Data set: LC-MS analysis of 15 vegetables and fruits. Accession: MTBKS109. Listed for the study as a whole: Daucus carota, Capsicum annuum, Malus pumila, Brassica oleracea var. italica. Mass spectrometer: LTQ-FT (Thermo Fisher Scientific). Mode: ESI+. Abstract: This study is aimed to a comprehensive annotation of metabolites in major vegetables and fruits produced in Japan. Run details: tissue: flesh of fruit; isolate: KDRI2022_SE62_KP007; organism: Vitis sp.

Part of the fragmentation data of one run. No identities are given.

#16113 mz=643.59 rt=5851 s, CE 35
Mz = 335.45 | RelativeIntensity = 100; Mz = 336.46 | RelativeIntensity = 37;
Mz = 364.93 | RelativeIntensity = 14; Mz = 545.45 | RelativeIntensity = 28;
Mz = 553.17 | RelativeIntensity = 15; Mz = 585.50 | RelativeIntensity = 21;
Mz = 600.29 | RelativeIntensity = 12; Mz = 607.12 | RelativeIntensity = 14;
Mz = 625.33 | RelativeIntensity = 67; Mz = 643.81 | RelativeIntensity = 34

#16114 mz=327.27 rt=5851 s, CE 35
Mz = 250.27 | RelativeIntensity = 7; Mz = 282.18 | RelativeIntensity = 5;
Mz = 292.29 | RelativeIntensity = 4; Mz = 310.15 | RelativeIntensity = 100

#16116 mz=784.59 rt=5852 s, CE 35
Mz = 276.65 | RelativeIntensity = 42; Mz = 331.13 | RelativeIntensity = 45;
Mz = 522.72 | RelativeIntensity = 66; Mz = 680.33 | RelativeIntensity = 48;
Mz = 696.41 | RelativeIntensity = 43; Mz = 710.56 | RelativeIntensity = 64;
Mz = 726.54 | RelativeIntensity = 48; Mz = 738.56 | RelativeIntensity = 43;
Mz = 748.85 | RelativeIntensity = 100; Mz = 765.69 | RelativeIntensity = 64

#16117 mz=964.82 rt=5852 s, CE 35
Mz = 440.53 | RelativeIntensity = 42; Mz = 474.02 | RelativeIntensity = 41;
Mz = 576.44 | RelativeIntensity = 35; Mz = 579.69 | RelativeIntensity = 44;
Mz = 701.32 | RelativeIntensity = 100; Mz = 792.42 | RelativeIntensity = 53;
Mz = 802.69 | RelativeIntensity = 87; Mz = 905.59 | RelativeIntensity = 57;
Mz = 928.43 | RelativeIntensity = 40; Mz = 946.42 | RelativeIntensity = 38

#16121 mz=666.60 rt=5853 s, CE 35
Mz = 357.05 | RelativeIntensity = 52; Mz = 413.45 | RelativeIntensity = 50;
Mz = 491.80 | RelativeIntensity = 35; Mz = 492.78 | RelativeIntensity = 36;
Mz = 599.51 | RelativeIntensity = 28; Mz = 617.45 | RelativeIntensity = 38;
Mz = 634.74 | RelativeIntensity = 51; Mz = 647.48 | RelativeIntensity = 28;
Mz = 648.61 | RelativeIntensity = 100; Mz = 649.48 | RelativeIntensity = 36

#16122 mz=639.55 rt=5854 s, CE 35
Mz = 369.29 | RelativeIntensity = 15; Mz = 371.41 | RelativeIntensity = 15;
Mz = 387.27 | RelativeIntensity = 52; Mz = 389.27 | RelativeIntensity = 100;
Mz = 406.97 | RelativeIntensity = 58; Mz = 443.64 | RelativeIntensity = 9;
Mz = 471.23 | RelativeIntensity = 7; Mz = 592.84 | RelativeIntensity = 8;
Mz = 611.59 | RelativeIntensity = 34; Mz = 621.61 | RelativeIntensity = 85

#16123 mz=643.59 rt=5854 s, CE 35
Mz = 335.43 | RelativeIntensity = 100; Mz = 336.40 | RelativeIntensity = 26;
Mz = 477.37 | RelativeIntensity = 12; Mz = 567.42 | RelativeIntensity = 11;
Mz = 583.21 | RelativeIntensity = 13; Mz = 597.20 | RelativeIntensity = 13;
Mz = 598.21 | RelativeIntensity = 16; Mz = 625.31 | RelativeIntensity = 35;
Mz = 626.17 | RelativeIntensity = 25; Mz = 643.73 | RelativeIntensity = 14

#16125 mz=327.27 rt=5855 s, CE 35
Mz = 214.07 | RelativeIntensity = 5; Mz = 228.06 | RelativeIntensity = 5;
Mz = 250.20 | RelativeIntensity = 7; Mz = 282.39 | RelativeIntensity = 7;
Mz = 292.18 | RelativeIntensity = 4; Mz = 309.39 | RelativeIntensity = 11;
Mz = 310.27 | RelativeIntensity = 100

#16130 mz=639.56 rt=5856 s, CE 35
Mz = 331.36 | RelativeIntensity = 7; Mz = 369.29 | RelativeIntensity = 11;
Mz = 371.15 | RelativeIntensity = 17; Mz = 387.24 | RelativeIntensity = 23;
Mz = 389.21 | RelativeIntensity = 100; Mz = 406.91 | RelativeIntensity = 59;
Mz = 603.49 | RelativeIntensity = 8; Mz = 611.63 | RelativeIntensity = 24;
Mz = 621.44 | RelativeIntensity = 58; Mz = 622.54 | RelativeIntensity = 8

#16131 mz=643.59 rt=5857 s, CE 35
Mz = 335.46 | RelativeIntensity = 100; Mz = 336.53 | RelativeIntensity = 27;
Mz = 370.89 | RelativeIntensity = 10; Mz = 519.49 | RelativeIntensity = 11;
Mz = 537.50 | RelativeIntensity = 16; Mz = 585.39 | RelativeIntensity = 15;
Mz = 597.36 | RelativeIntensity = 10; Mz = 624.77 | RelativeIntensity = 16;
Mz = 625.57 | RelativeIntensity = 20; Mz = 643.73 | RelativeIntensity = 19

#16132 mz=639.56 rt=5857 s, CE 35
Mz = 333.51 | RelativeIntensity = 35; Mz = 369.34 | RelativeIntensity = 36;
Mz = 371.30 | RelativeIntensity = 35; Mz = 387.36 | RelativeIntensity = 43;
Mz = 388.29 | RelativeIntensity = 33; Mz = 389.19 | RelativeIntensity = 100;
Mz = 390.29 | RelativeIntensity = 100; Mz = 407.08 | RelativeIntensity = 40;
Mz = 621.98 | RelativeIntensity = 75; Mz = 622.67 | RelativeIntensity = 91

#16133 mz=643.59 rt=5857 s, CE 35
Mz = 335.36 | RelativeIntensity = 100; Mz = 336.45 | RelativeIntensity = 68;
Mz = 459.25 | RelativeIntensity = 48; Mz = 489.31 | RelativeIntensity = 27;
Mz = 595.27 | RelativeIntensity = 19; Mz = 598.59 | RelativeIntensity = 16;
Mz = 609.22 | RelativeIntensity = 27; Mz = 626.26 | RelativeIntensity = 74;
Mz = 627.40 | RelativeIntensity = 50; Mz = 643.55 | RelativeIntensity = 30

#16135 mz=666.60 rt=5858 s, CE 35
Mz = 478.54 | RelativeIntensity = 31; Mz = 579.74 | RelativeIntensity = 26;
Mz = 613.36 | RelativeIntensity = 27; Mz = 620.76 | RelativeIntensity = 40;
Mz = 622.49 | RelativeIntensity = 81; Mz = 630.47 | RelativeIntensity = 29;
Mz = 635.36 | RelativeIntensity = 34; Mz = 638.58 | RelativeIntensity = 32;
Mz = 648.52 | RelativeIntensity = 100; Mz = 649.39 | RelativeIntensity = 77

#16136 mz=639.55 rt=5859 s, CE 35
Mz = 204.97 | RelativeIntensity = 11; Mz = 369.32 | RelativeIntensity = 15;
Mz = 371.41 | RelativeIntensity = 18; Mz = 387.29 | RelativeIntensity = 26;
Mz = 389.32 | RelativeIntensity = 100; Mz = 404.83 | RelativeIntensity = 11;
Mz = 406.36 | RelativeIntensity = 14; Mz = 407.10 | RelativeIntensity = 51;
Mz = 611.41 | RelativeIntensity = 25; Mz = 621.42 | RelativeIntensity = 85

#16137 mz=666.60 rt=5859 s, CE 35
Mz = 311.00 | RelativeIntensity = 15; Mz = 403.31 | RelativeIntensity = 15;
Mz = 416.89 | RelativeIntensity = 13; Mz = 495.62 | RelativeIntensity = 16;
Mz = 604.49 | RelativeIntensity = 14; Mz = 606.92 | RelativeIntensity = 20;
Mz = 618.54 | RelativeIntensity = 20; Mz = 621.17 | RelativeIntensity = 18;
Mz = 649.47 | RelativeIntensity = 100; Mz = 650.13 | RelativeIntensity = 30

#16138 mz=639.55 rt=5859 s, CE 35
Mz = 371.41 | RelativeIntensity = 38; Mz = 387.02 | RelativeIntensity = 22;
Mz = 388.21 | RelativeIntensity = 38; Mz = 389.26 | RelativeIntensity = 78;
Mz = 390.35 | RelativeIntensity = 85; Mz = 406.85 | RelativeIntensity = 45;
Mz = 407.51 | RelativeIntensity = 30; Mz = 612.64 | RelativeIntensity = 47;
Mz = 621.47 | RelativeIntensity = 61; Mz = 622.61 | RelativeIntensity = 100

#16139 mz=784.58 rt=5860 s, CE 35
Mz = 400.21 | RelativeIntensity = 46; Mz = 504.46 | RelativeIntensity = 42;
Mz = 563.51 | RelativeIntensity = 43; Mz = 565.06 | RelativeIntensity = 39;
Mz = 598.43 | RelativeIntensity = 58; Mz = 618.33 | RelativeIntensity = 89;
Mz = 669.98 | RelativeIntensity = 100; Mz = 677.60 | RelativeIntensity = 39;
Mz = 749.65 | RelativeIntensity = 56; Mz = 766.87 | RelativeIntensity = 88

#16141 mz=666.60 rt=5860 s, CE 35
Mz = 349.32 | RelativeIntensity = 32; Mz = 431.41 | RelativeIntensity = 32;
Mz = 439.24 | RelativeIntensity = 36; Mz = 487.27 | RelativeIntensity = 29;
Mz = 495.56 | RelativeIntensity = 29; Mz = 579.55 | RelativeIntensity = 43;
Mz = 582.42 | RelativeIntensity = 27; Mz = 593.40 | RelativeIntensity = 29;
Mz = 649.10 | RelativeIntensity = 100; Mz = 649.70 | RelativeIntensity = 78

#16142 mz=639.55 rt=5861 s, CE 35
Mz = 333.40 | RelativeIntensity = 56; Mz = 371.28 | RelativeIntensity = 38;
Mz = 388.34 | RelativeIntensity = 40; Mz = 389.25 | RelativeIntensity = 69;
Mz = 390.26 | RelativeIntensity = 100; Mz = 406.84 | RelativeIntensity = 69;
Mz = 407.85 | RelativeIntensity = 62; Mz = 621.27 | RelativeIntensity = 48;
Mz = 622.55 | RelativeIntensity = 97; Mz = 623.37 | RelativeIntensity = 42

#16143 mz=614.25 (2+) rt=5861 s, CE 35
Mz = 307.29 | RelativeIntensity = 27; Mz = 415.28 | RelativeIntensity = 40;
Mz = 533.28 | RelativeIntensity = 15; Mz = 554.53 | RelativeIntensity = 13;
Mz = 567.51 | RelativeIntensity = 19; Mz = 569.67 | RelativeIntensity = 17;
Mz = 595.54 | RelativeIntensity = 16; Mz = 596.93 | RelativeIntensity = 100;
Mz = 597.61 | RelativeIntensity = 42; Mz = 613.88 | RelativeIntensity = 22

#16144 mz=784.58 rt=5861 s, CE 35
Mz = 234.12 | RelativeIntensity = 62; Mz = 338.45 | RelativeIntensity = 61;
Mz = 410.53 | RelativeIntensity = 68; Mz = 471.14 | RelativeIntensity = 81;
Mz = 496.62 | RelativeIntensity = 69; Mz = 601.23 | RelativeIntensity = 56;
Mz = 699.79 | RelativeIntensity = 100; Mz = 766.36 | RelativeIntensity = 79;
Mz = 767.31 | RelativeIntensity = 73; Mz = 784.84 | RelativeIntensity = 58

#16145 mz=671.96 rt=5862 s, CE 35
Mz = 265.32 | RelativeIntensity = 14; Mz = 365.24 | RelativeIntensity = 25;
Mz = 394.56 | RelativeIntensity = 23; Mz = 433.60 | RelativeIntensity = 15;
Mz = 567.51 | RelativeIntensity = 41; Mz = 626.60 | RelativeIntensity = 24;
Mz = 648.54 | RelativeIntensity = 23; Mz = 652.91 | RelativeIntensity = 16;
Mz = 653.51 | RelativeIntensity = 100; Mz = 654.92 | RelativeIntensity = 49

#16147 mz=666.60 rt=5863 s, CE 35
Mz = 389.54 | RelativeIntensity = 10; Mz = 395.17 | RelativeIntensity = 11;
Mz = 415.44 | RelativeIntensity = 13; Mz = 599.22 | RelativeIntensity = 12;
Mz = 609.18 | RelativeIntensity = 13; Mz = 611.49 | RelativeIntensity = 13;
Mz = 621.14 | RelativeIntensity = 22; Mz = 637.70 | RelativeIntensity = 15;
Mz = 639.76 | RelativeIntensity = 14; Mz = 649.35 | RelativeIntensity = 100

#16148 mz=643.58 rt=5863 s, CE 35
Mz = 335.60 | RelativeIntensity = 63; Mz = 336.52 | RelativeIntensity = 50;
Mz = 458.86 | RelativeIntensity = 30; Mz = 459.52 | RelativeIntensity = 49;
Mz = 465.41 | RelativeIntensity = 16; Mz = 598.55 | RelativeIntensity = 44;
Mz = 609.28 | RelativeIntensity = 17; Mz = 613.40 | RelativeIntensity = 25;
Mz = 627.00 | RelativeIntensity = 100; Mz = 643.66 | RelativeIntensity = 35

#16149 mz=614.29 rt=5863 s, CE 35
Mz = 305.27 | RelativeIntensity = 15; Mz = 307.48 | RelativeIntensity = 20;
Mz = 327.13 | RelativeIntensity = 13; Mz = 415.13 | RelativeIntensity = 25;
Mz = 525.56 | RelativeIntensity = 15; Mz = 533.21 | RelativeIntensity = 11;
Mz = 567.61 | RelativeIntensity = 17; Mz = 579.36 | RelativeIntensity = 13;
Mz = 596.76 | RelativeIntensity = 47; Mz = 597.50 | RelativeIntensity = 100

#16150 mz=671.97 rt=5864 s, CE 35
Mz = 417.58 | RelativeIntensity = 16; Mz = 497.23 | RelativeIntensity = 12;
Mz = 535.78 | RelativeIntensity = 11; Mz = 567.25 | RelativeIntensity = 14;
Mz = 612.56 | RelativeIntensity = 12; Mz = 613.58 | RelativeIntensity = 11;
Mz = 625.62 | RelativeIntensity = 14; Mz = 636.48 | RelativeIntensity = 19;
Mz = 653.34 | RelativeIntensity = 100; Mz = 654.43 | RelativeIntensity = 20

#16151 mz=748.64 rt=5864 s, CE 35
Mz = 370.30 | RelativeIntensity = 14; Mz = 405.06 | RelativeIntensity = 14;
Mz = 505.41 | RelativeIntensity = 14; Mz = 521.50 | RelativeIntensity = 31;
Mz = 635.23 | RelativeIntensity = 19; Mz = 670.58 | RelativeIntensity = 26;
Mz = 687.23 | RelativeIntensity = 14; Mz = 699.43 | RelativeIntensity = 19;
Mz = 730.55 | RelativeIntensity = 100; Mz = 748.50 | RelativeIntensity = 34

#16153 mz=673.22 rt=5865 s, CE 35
Mz = 195.14 | RelativeIntensity = 23; Mz = 255.08 | RelativeIntensity = 17;
Mz = 521.66 | RelativeIntensity = 23; Mz = 535.81 | RelativeIntensity = 31;
Mz = 551.45 | RelativeIntensity = 25; Mz = 627.02 | RelativeIntensity = 21;
Mz = 636.85 | RelativeIntensity = 32; Mz = 653.98 | RelativeIntensity = 18;
Mz = 654.66 | RelativeIntensity = 73; Mz = 655.34 | RelativeIntensity = 100

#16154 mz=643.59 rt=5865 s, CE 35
Mz = 335.49 | RelativeIntensity = 74; Mz = 336.52 | RelativeIntensity = 100;
Mz = 415.38 | RelativeIntensity = 17; Mz = 459.32 | RelativeIntensity = 66;
Mz = 580.61 | RelativeIntensity = 18; Mz = 608.72 | RelativeIntensity = 39;
Mz = 609.36 | RelativeIntensity = 18; Mz = 610.20 | RelativeIntensity = 17;
Mz = 626.57 | RelativeIntensity = 81; Mz = 627.40 | RelativeIntensity = 19

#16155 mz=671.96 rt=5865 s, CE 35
Mz = 417.45 | RelativeIntensity = 12; Mz = 499.79 | RelativeIntensity = 11;
Mz = 541.36 | RelativeIntensity = 11; Mz = 571.67 | RelativeIntensity = 22;
Mz = 590.67 | RelativeIntensity = 15; Mz = 612.93 | RelativeIntensity = 11;
Mz = 625.41 | RelativeIntensity = 14; Mz = 636.37 | RelativeIntensity = 13;
Mz = 653.48 | RelativeIntensity = 100; Mz = 655.37 | RelativeIntensity = 20
